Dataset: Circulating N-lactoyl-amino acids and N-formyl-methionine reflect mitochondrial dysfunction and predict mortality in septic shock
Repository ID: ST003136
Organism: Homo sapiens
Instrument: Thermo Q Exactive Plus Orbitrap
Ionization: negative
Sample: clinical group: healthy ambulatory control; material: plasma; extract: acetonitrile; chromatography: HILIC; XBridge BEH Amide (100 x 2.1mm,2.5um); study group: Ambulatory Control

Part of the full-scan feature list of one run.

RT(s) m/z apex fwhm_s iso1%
230 87.020 6.0e4 23 -
230 316.890 5.8e4 15 -
230 192.912 5.5e4 14 -
230 275.036 5.3e4 23 -
230 214.997 5.2e4 20 -
230 233.155 5.2e4 14 -
230 132.946 5.2e4 19 -
230 237.917 4.4e4 5 -
230 196.903 4.1e4 14 -
230 78.959 3.8e4 6 -
230 314.152 3.3e4 6 -
230 237.003 3.1e4 13 -
230 433.236 2.9e4 6 -
230 199.011 2.5e4 10 -
230 199.001 2.4e4 11 -
231 224.028 5.0e5 8 -
231 162.843 4.2e5 15 -
231 336.073 2.8e5 5 -
231 343.995 2.6e5 11 -
231 147.047 2.1e5 6 -
231 195.053 1.9e5 6 -
231 166.835 1.4e5 15 -
231 181.072 1.4e5 9 -
231 163.007 1.2e5 6 -
231 157.037 1.2e5 14 -
231 355.068 1.1e5 5 -
231 226.024 1.0e5 6 -
231 193.035 9.8e4 5 -
231 121.051 9.4e4 8 -
231 206.018 6.2e4 9 -
231 222.991 5.2e4 18 -
231 175.025 5.1e4 23 -
231 167.021 3.2e4 11 -
231 266.998 3.0e4 8 -
231 281.036 3.0e4 13 -
231 192.088 2.8e4 8 -
231 321.966 2.7e4 5 -
231 202.961 2.6e4 10 -
232 201.027 4.8e5 17 14
232 213.017 4.6e5 9 -
